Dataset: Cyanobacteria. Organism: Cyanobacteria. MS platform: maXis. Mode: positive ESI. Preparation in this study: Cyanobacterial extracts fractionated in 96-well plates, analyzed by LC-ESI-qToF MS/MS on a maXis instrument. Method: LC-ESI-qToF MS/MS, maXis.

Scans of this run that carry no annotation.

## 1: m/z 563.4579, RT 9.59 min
131.087 10, 134.091 9, 147.994 10, 175.127 9, 179.102 12, 226.952 17, 229.209 13, 239.129 9
257.168 10, 257.244 17, 275.158 69, 276.164 27, 277.173 15, 286.199 9, 287.163 9, 288.956 10
297.144 10, 307.262 12, 345.238 24, 346.246 20, 347.254 22, 362.925 15, 363.253 9, 425.244 10
430.918 11, 476.307 9, 477.281 11, 489.425 8, 508.307 9, 515.366 18, 517.305 10, 517.386 100
518.397 31, 519.392 12, 546.344 12, 547.329 12

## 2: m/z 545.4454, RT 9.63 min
148.905 22, 173.134 21, 179.103 19, 187.975 23, 193.122 23, 216.149 23, 219.095 33, 220.099 21
221.115 20, 238.904 19, 258.282 24, 259.135 22, 269.119 20, 270.207 22, 275.162 100, 276.162 35
279.047 21, 290.184 25, 294.208 19, 301.136 23, 303.180 20, 308.228 22, 332.237 34, 333.233 19
345.240 41, 347.255 24, 379.272 24, 380.259 20, 386.263 23, 481.289 27, 481.459 21, 499.376 20
525.283 21, 542.385 29, 542.954 19, 543.382 42

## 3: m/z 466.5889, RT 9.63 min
95.083 35, 100.071 39, 124.076 48, 133.104 37, 143.087 39, 151.075 48, 157.101 34, 173.134 42
181.102 42, 203.106 36, 217.121 36, 219.102 39, 223.125 39, 232.101 36, 241.205 56, 242.284 62
259.169 48, 282.267 38, 290.202 42, 293.192 37, 299.200 100, 300.194 34, 301.260 42, 303.213 67
305.910 46, 318.208 35, 324.704 44, 345.226 36, 351.174 37, 385.273 36, 419.911 36, 431.343 36
463.313 54, 463.349 36, 464.213 39, 464.304 72

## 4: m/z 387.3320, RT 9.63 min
58.045 28, 97.100 21, 135.125 19, 143.087 23, 148.071 18, 163.148 18, 164.056 22, 179.067 19
185.127 19, 219.073 24, 239.110 26, 252.875 18, 254.983 27, 270.135 21, 272.213 24, 307.226 100
321.285 19, 323.264 24, 331.263 22, 348.326 21, 349.271 41, 351.271 20, 371.257 26, 385.170 21
385.235 97, 385.292 29

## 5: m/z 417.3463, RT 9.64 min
119.083 38, 145.108 39, 148.117 31, 148.997 31, 157.005 28, 168.087 39, 168.994 33, 173.003 34
181.008 41, 207.100 46, 210.038 30, 221.183 34, 229.119 45, 242.206 31, 243.012 38, 253.185 28
258.033 30, 259.199 45, 260.205 30, 275.155 33, 279.034 37, 281.185 30, 303.891 42, 308.221 28
347.871 36, 355.262 45, 357.276 53, 378.283 36, 379.275 93, 391.988 28, 401.305 100, 402.310 28
413.243 33, 414.307 45, 415.276 38, 415.503 39

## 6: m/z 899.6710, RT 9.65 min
143.075 38, 200.948 47, 211.079 40, 226.950 80, 229.117 98, 245.119 49, 259.167 52, 295.130 100
296.137 51, 297.179 44, 299.196 36, 324.210 34, 325.221 34, 327.243 40, 362.925 35, 363.194 86
367.263 37, 385.236 38, 387.284 37, 397.239 59, 426.271 36, 447.239 35, 463.240 74, 464.240 51
531.305 38, 545.325 36, 563.390 36, 593.407 45, 597.375 49, 599.423 36, 611.334 41, 614.356 43
615.387 38, 692.837 36, 897.564 65, 897.619 38

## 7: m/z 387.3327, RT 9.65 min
133.026 44, 147.115 49, 155.082 38, 161.053 34, 173.129 37, 177.158 36, 193.126 39, 204.828 36
220.105 39, 223.992 34, 248.126 52, 252.878 47, 271.891 34, 273.215 43, 276.713 46, 307.233 51
308.236 50, 310.272 39, 320.858 37, 345.249 37, 347.294 38, 348.325 56, 349.275 43, 351.260 36
357.226 43, 357.256 50, 384.306 38, 385.230 100, 385.265 44, 385.293 34, 385.359 46

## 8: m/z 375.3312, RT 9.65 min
121.106 35, 124.123 25, 128.968 27, 135.074 23, 147.114 25, 149.022 26, 163.006 30, 167.085 23
175.154 25, 185.049 31, 191.024 32, 193.128 32, 194.083 24, 198.122 39, 199.108 23, 202.169 26
229.195 26, 259.214 31, 262.902 27, 268.219 26, 271.042 26, 291.189 28, 293.169 25, 293.980 29
305.141 25, 307.223 100, 315.852 24, 316.294 30, 331.190 47, 331.256 26, 350.232 28, 353.734 28
366.682 36, 373.177 23, 373.265 28, 373.305 26

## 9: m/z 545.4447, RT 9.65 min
117.089 24, 135.005 24, 165.129 24, 178.982 26, 181.111 22, 197.131 25, 213.054 22, 217.151 24
220.111 22, 222.114 23, 235.135 26, 238.136 34, 239.129 22, 243.169 23, 247.133 26, 249.140 40
275.161 100, 276.167 25, 277.127 24, 278.174 22, 282.047 26, 290.134 24, 290.243 25, 299.161 29
307.230 25, 317.215 24, 319.174 23, 331.212 23, 344.972 22, 351.253 23, 367.216 29, 371.246 23
413.304 23, 437.261 23, 477.421 26, 499.371 22

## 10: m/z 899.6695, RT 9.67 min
110.040 25, 133.100 25, 165.093 24, 217.121 43, 226.948 44, 231.130 35, 245.116 22, 262.145 42
273.101 25, 295.128 75, 297.179 31, 309.149 35, 313.176 23, 319.182 23, 325.208 38, 341.206 36
345.253 27, 350.255 23, 363.194 100, 364.194 33, 379.224 30, 397.233 58, 397.267 31, 445.231 27
445.279 23, 446.241 26, 459.294 21, 463.242 42, 464.247 30, 465.292 28, 531.305 26, 559.373 26
562.370 22, 699.425 26, 895.528 23, 897.546 50

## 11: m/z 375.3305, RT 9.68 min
95.087 34, 105.075 34, 129.068 24, 146.088 24, 147.117 32, 149.022 24, 149.100 32, 149.129 29
156.971 30, 159.115 32, 161.089 24, 161.134 28, 173.130 22, 175.115 28, 176.082 25, 187.142 30
189.126 39, 191.146 32, 196.221 24, 197.131 25, 198.117 57, 201.155 27, 202.045 25, 202.135 22
202.155 24, 217.046 27, 243.171 30, 275.209 34, 307.226 100, 317.255 30, 333.277 36, 335.251 25
370.231 25, 373.078 34, 373.163 29, 373.274 47

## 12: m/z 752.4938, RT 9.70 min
56.022 5, 125.058 5, 134.108 5, 148.050 5, 177.084 8, 182.116 6, 218.091 5, 223.126 5
226.950 7, 229.150 5, 245.816 6, 247.172 6, 259.172 6, 263.167 5, 271.161 5, 356.911 6
399.244 8, 411.297 6, 413.272 5, 422.354 5, 431.208 5, 446.459 5, 616.426 5, 653.338 10
693.355 11, 695.347 6, 709.380 100, 710.383 75, 711.381 80, 712.381 36, 713.386 8, 714.374 9
714.444 5, 749.532 18, 750.482 6, 750.542 9

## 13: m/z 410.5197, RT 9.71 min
125.093 37, 126.974 53, 152.049 39, 208.177 45, 215.183 53, 238.195 50, 243.050 43, 259.240 47
283.028 41, 291.193 39, 301.144 60, 308.226 41, 309.222 56, 323.224 71, 329.242 53, 341.231 100
359.253 54, 360.254 48, 369.187 46, 370.285 41, 371.155 73, 372.171 51, 391.312 44, 393.303 43

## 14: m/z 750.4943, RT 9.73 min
123.043 4, 158.984 3, 181.116 3, 192.118 4, 200.137 3, 213.086 4, 223.130 4, 225.036 4
225.890 3, 251.173 4, 273.183 3, 301.189 3, 307.222 3, 313.215 4, 328.250 4, 345.201 3
359.257 3, 361.270 3, 376.220 3, 387.249 3, 413.275 4, 413.304 6, 465.347 3, 470.301 3
592.376 4, 685.596 3, 693.353 7, 695.353 3, 709.379 100, 710.383 36, 711.379 36, 712.377 20
713.380 5, 715.487 3, 731.161 3, 746.872 3

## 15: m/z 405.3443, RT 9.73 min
67.083 45, 133.102 41, 142.094 48, 147.083 68, 153.069 61, 159.120 58, 164.848 47, 172.027 44
186.104 44, 203.206 49, 207.110 49, 217.154 49, 221.116 47, 266.973 49, 301.217 41, 303.240 56
307.262 59, 323.221 56, 327.270 61, 329.239 46, 332.296 45, 343.271 51, 345.275 71, 346.276 45
358.296 51, 359.295 46, 363.272 56, 374.335 45, 381.822 55, 402.303 64, 403.259 56, 403.288 100
403.356 41

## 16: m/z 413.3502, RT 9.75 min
120.868 60, 133.134 54, 161.182 64, 172.159 77, 182.232 56, 189.207 60, 201.217 51, 249.152 47
253.183 58, 301.216 94, 303.230 47, 319.085 47, 329.336 47, 343.276 51, 347.014 47, 355.277 47
357.367 77, 362.341 54, 371.309 60, 409.493 46, 411.402 100

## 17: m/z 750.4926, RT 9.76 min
105.097 5, 147.098 3, 165.173 4, 187.200 5, 188.154 3, 227.009 3, 245.217 4, 259.209 4
278.228 4, 287.263 4, 301.254 4, 307.305 6, 311.270 4, 313.260 4, 315.310 3, 321.317 4
326.313 4, 329.310 3, 333.150 4, 459.447 3, 465.447 5, 564.479 4, 591.620 5, 694.534 3
695.532 8, 696.516 5, 709.560 100, 710.564 59, 711.561 46, 711.664 3, 712.561 22, 713.712 3
716.645 4, 717.686 6, 747.753 3, 748.034 4

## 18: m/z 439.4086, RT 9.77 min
86.117 51, 95.106 50, 119.145 50, 125.158 52, 133.168 100, 149.169 97, 150.158 64, 170.106 62
188.212 47, 205.257 53, 206.264 61, 219.245 47, 232.155 59, 234.136 49, 237.109 51, 275.337 48
289.752 56, 290.142 48, 307.373 67, 371.342 52, 394.480 58, 395.948 56, 399.485 65, 401.372 75
411.487 55, 415.502 50, 418.383 56, 437.460 48

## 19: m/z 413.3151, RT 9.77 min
177.110 36, 205.162 34, 280.957 30, 282.326 31, 328.101 32, 329.014 43, 343.306 30, 343.391 33
354.361 35, 355.366 36, 367.409 33, 371.345 67, 384.324 30, 410.229 23, 410.458 30, 410.675 100
411.505 62, 411.681 67

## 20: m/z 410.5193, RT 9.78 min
121.128 63, 183.127 75, 185.080 77, 205.128 87, 215.101 71, 223.143 68, 267.908 63, 278.049 73
310.351 71, 325.353 79, 333.822 77, 369.372 73, 371.344 100, 396.280 84, 406.444 73

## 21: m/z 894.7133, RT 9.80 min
121.163 54, 148.160 24, 159.160 24, 161.138 35, 177.177 33, 189.220 25, 201.226 25, 211.179 40
213.199 27, 217.225 34, 227.066 53, 229.233 52, 231.250 33, 247.256 25, 257.304 26, 267.280 24
273.283 38, 295.277 43, 297.326 42, 299.309 34, 309.298 25, 311.368 24, 313.344 40, 345.378 27
363.374 100, 365.420 32, 367.436 34, 377.400 26, 395.380 34, 397.428 43, 398.432 25, 419.019 25
431.472 50, 465.532 38, 531.574 73, 597.700 34

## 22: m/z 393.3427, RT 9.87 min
105.071 23, 113.068 42, 117.031 17, 121.102 26, 123.138 22, 127.154 18, 135.042 27, 147.128 26
149.022 22, 170.997 20, 172.978 17, 182.124 21, 199.030 22, 201.030 18, 216.150 20, 218.167 26
247.146 24, 307.265 18, 310.017 29, 320.146 20, 323.126 19, 331.258 18, 333.275 64, 334.276 19
347.278 18, 348.306 17, 350.299 18, 352.280 21, 362.272 20, 363.868 23, 372.198 20, 376.351 20
377.150 18, 390.321 21, 391.251 21, 391.282 100

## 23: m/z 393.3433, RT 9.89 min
90.026 12, 93.069 10, 113.132 13, 124.989 10, 143.028 10, 145.099 12, 149.024 100, 150.028 13
162.136 17, 167.037 22, 169.031 10, 174.142 11, 178.137 12, 194.106 10, 212.996 12, 213.162 11
217.040 12, 233.052 11, 249.146 10, 265.084 11, 286.223 13, 289.218 14, 293.200 11, 309.282 11
326.238 10, 331.260 12, 333.275 50, 334.280 14, 341.316 10, 345.368 11, 349.154 11, 352.721 13
364.776 10, 381.425 11, 390.297 16, 391.286 31

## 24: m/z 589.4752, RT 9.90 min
110.040 7, 149.131 7, 159.121 7, 203.019 7, 208.183 7, 227.274 8, 229.114 7, 235.130 43
263.161 23, 263.190 12, 267.162 8, 269.176 7, 270.192 8, 274.149 8, 275.162 19, 276.162 8
277.200 7, 279.202 8, 303.191 8, 305.244 100, 306.249 31, 307.224 19, 307.257 11, 308.184 7
315.191 11, 343.220 19, 345.242 8, 371.251 8, 394.305 7, 433.322 23, 462.270 7, 473.363 9
541.379 8, 543.403 35, 587.389 10, 587.490 9

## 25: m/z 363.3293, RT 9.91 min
105.095 22, 119.076 26, 131.118 25, 141.187 20, 147.117 23, 159.003 100, 165.201 23, 183.073 23
189.141 19, 227.007 71, 253.129 22, 259.232 18, 261.167 20, 293.294 18, 296.952 19, 302.301 20
305.319 23, 317.288 28, 352.252 21, 357.380 24, 361.118 18, 361.286 25, 361.328 33, 361.359 68
363.332 24

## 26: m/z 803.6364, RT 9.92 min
133.131 5, 151.115 4, 158.996 5, 162.983 4, 169.995 4, 189.066 5, 193.202 4, 197.186 5
227.009 7, 247.227 4, 265.037 4, 267.225 5, 301.178 7, 301.216 12, 307.297 5, 350.305 5
394.325 4, 394.400 4, 411.361 4, 413.370 100, 414.372 22, 415.375 9, 415.425 8, 417.289 4
417.438 7, 431.018 6, 447.366 4, 456.993 4, 477.398 4, 481.341 5, 539.494 4, 549.506 6
557.268 4, 587.560 5, 720.615 4, 771.401 5

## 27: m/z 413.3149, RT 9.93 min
87.062 7, 126.102 8, 148.888 11, 152.155 8, 158.194 10, 172.115 7, 189.107 13, 227.109 9
228.259 7, 267.299 9, 273.919 7, 300.784 7, 301.294 100, 302.298 23, 335.011 7, 349.369 9
356.943 7, 363.148 6, 367.000 8, 371.347 20, 372.349 8, 373.341 7, 376.385 7, 389.376 7
391.421 7, 392.395 7, 408.078 7, 410.675 39, 411.311 8, 411.432 18, 411.680 25, 411.725 7

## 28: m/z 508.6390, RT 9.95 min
133.167 78, 137.884 62, 159.044 71, 163.088 79, 166.206 86, 186.210 74, 187.168 90, 191.211 72
198.215 97, 208.232 91, 223.223 64, 227.066 67, 232.227 66, 235.285 88, 245.948 67, 287.145 60
302.325 69, 307.052 100, 308.971 85, 327.870 69, 375.077 64, 378.427 93, 389.054 76, 437.491 62
438.496 41, 439.401 66, 439.491 66, 441.519 66, 469.224 72, 488.566 81, 501.233 66, 506.586 62

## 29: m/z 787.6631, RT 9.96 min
121.128 12, 144.166 12, 171.196 13, 173.182 16, 176.168 13, 202.231 14, 211.253 13, 227.067 18
229.279 12, 258.294 16, 267.224 12, 297.297 13, 301.292 19, 325.352 13, 328.403 12, 329.288 14
330.296 12, 336.354 13, 345.379 27, 374.426 14, 377.428 13, 385.428 15, 400.283 13, 401.451 12
408.482 13, 413.475 100, 414.439 18, 414.480 61, 415.481 39, 421.435 17, 445.485 16, 583.699 12
584.156 12, 741.909 14, 754.884 13, 785.945 17

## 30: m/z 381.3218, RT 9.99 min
108.020 73, 131.890 100, 149.096 67, 199.166 93, 224.107 78, 266.284 67, 286.326 76, 307.377 62
336.415 71, 341.343 67, 344.376 84, 349.428 98, 379.456 69

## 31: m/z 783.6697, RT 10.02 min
135.072 2, 155.107 2, 157.069 2, 159.041 2, 177.178 4, 178.186 2, 189.108 3, 203.202 2
217.230 2, 227.069 4, 232.257 2, 259.254 2, 281.314 3, 291.304 2, 301.291 15, 311.230 2
327.363 3, 327.404 3, 345.373 2, 356.403 2, 357.894 2, 369.401 2, 391.046 2, 392.423 2
393.328 2, 393.929 2, 412.463 2, 413.409 2, 413.473 100, 414.479 34, 415.482 5, 431.489 2
454.522 2, 472.475 2, 496.548 2, 781.878 2

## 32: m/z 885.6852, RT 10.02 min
159.044 2, 189.112 2, 193.200 1, 227.067 2, 243.264 1, 272.277 1, 301.289 3, 382.977 1
413.473 38, 414.479 9, 449.529 1, 454.526 1, 483.383 1, 492.796 3, 493.471 1, 493.579 1
494.159 1, 494.813 20, 495.549 100, 495.818 7, 496.064 1, 496.552 27, 496.818 3, 497.557 7
498.561 1, 499.145 1, 499.573 1, 511.474 1, 513.565 2, 883.022 1, 884.018 5

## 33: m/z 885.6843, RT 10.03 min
149.096 3, 160.167 3, 227.063 4, 251.074 4, 269.096 3, 273.319 3, 301.299 3, 330.375 3
363.105 5, 363.332 3, 386.893 3, 390.979 3, 413.472 42, 414.475 12, 415.485 3, 415.784 3
425.108 4, 430.497 3, 431.131 3, 448.770 3, 482.499 3, 494.464 4, 494.813 42, 495.548 100
495.817 17, 496.551 26, 496.819 3, 497.558 11, 498.499 5, 499.151 4, 514.503 3, 541.529 3
609.574 4, 679.784 3, 733.857 4, 884.012 10

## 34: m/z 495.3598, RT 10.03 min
107.141 19, 109.051 18, 140.186 17, 141.052 18, 145.173 24, 149.171 22, 159.041 15, 197.070 15
227.066 100, 239.079 32, 244.293 15, 271.236 15, 290.788 15, 295.083 18, 327.393 15, 335.973 20
361.340 16, 370.844 16, 381.269 20, 384.419 20, 413.476 20, 414.483 36, 416.488 19, 428.480 19
429.482 15, 452.010 15, 453.430 15, 457.072 17, 491.177 15, 492.801 23, 493.362 18

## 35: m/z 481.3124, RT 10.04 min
171.207 2, 187.181 2, 193.197 3, 217.186 2, 217.239 3, 227.222 3, 254.298 2, 279.331 2
280.350 3, 291.341 2, 302.293 4, 320.284 3, 324.275 3, 343.404 2, 344.345 3, 394.462 3
400.740 3, 413.474 100, 414.019 3, 414.480 20, 415.482 2, 416.484 5, 438.500 2, 454.518 2
478.525 3, 479.481 1

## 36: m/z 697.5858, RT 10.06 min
116.929 1, 127.149 2, 149.134 1, 215.233 1, 221.173 1, 223.188 1, 227.009 1, 263.227 1
300.288 1, 301.217 5, 306.261 1, 307.302 100, 308.308 16, 309.311 4, 326.261 2, 341.286 1
344.318 2, 355.350 1, 357.236 1, 363.010 1, 373.288 1, 393.398 2, 413.370 37, 414.373 12
414.439 2, 415.376 2, 431.025 2, 454.395 1, 493.504 1, 499.027 1, 627.533 1, 649.606 2
650.593 1, 686.208 1, 694.610 1, 695.607 2

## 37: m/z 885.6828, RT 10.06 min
159.003 5, 165.129 6, 171.151 5, 217.183 5, 227.006 12, 238.970 5, 240.119 5, 260.234 5
261.253 5, 301.213 6, 302.214 7, 363.026 5, 407.395 5, 413.369 33, 414.373 10, 477.414 7
482.977 5, 494.690 83, 495.423 100, 495.695 22, 495.832 5, 496.425 30, 496.693 6, 499.022 6
499.445 6, 513.437 7, 591.486 6, 649.142 5, 703.597 8, 753.648 5, 753.766 6, 754.758 6
825.530 5, 865.032 5, 883.787 28, 883.875 8

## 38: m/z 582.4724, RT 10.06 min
122.135 68, 133.137 71, 157.114 64, 158.973 75, 165.113 73, 167.044 80, 177.168 73, 187.196 69
208.185 75, 213.223 73, 220.987 75, 227.001 83, 239.185 64, 256.132 97, 271.047 85, 283.291 64
291.143 68, 303.332 98, 343.315 80, 347.342 69, 358.832 76, 379.016 81, 388.300 71, 414.430 69
420.350 66, 445.002 78, 447.419 100, 467.322 73, 527.843 85, 539.155 71, 559.155 78, 566.236 71
579.539 91, 580.527 75, 580.574 66, 580.819 69

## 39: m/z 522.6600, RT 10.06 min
123.069 39, 172.027 39, 175.872 32, 180.155 34, 203.066 32, 205.138 41, 225.103 35, 231.197 41
235.187 100, 236.270 35, 238.198 32, 245.125 30, 253.235 34, 264.304 39, 277.247 38, 287.305 39
288.946 38, 295.293 38, 306.968 32, 309.354 33, 310.352 39, 313.762 42, 317.248 43, 320.944 32
347.343 42, 364.372 33, 367.330 38, 377.402 32, 406.942 34, 413.402 43, 439.398 33, 442.231 34
453.514 42, 475.493 38, 520.475 34, 520.714 60

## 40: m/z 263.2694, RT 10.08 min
99.104 14, 105.068 12, 106.076 11, 109.100 33, 110.106 15, 110.137 11, 119.084 12, 121.066 11
123.113 9, 131.089 10, 135.116 16, 137.138 10, 145.100 13, 147.117 35, 149.130 20, 151.864 12
159.116 11, 160.987 12, 161.136 16, 162.135 9, 165.161 47, 168.143 11, 168.980 13, 175.147 10
178.984 13, 179.178 17, 191.177 11, 192.904 10, 205.092 11, 205.188 11, 219.990 22, 240.000 11
242.870 17, 243.210 10, 245.226 100, 261.132 74
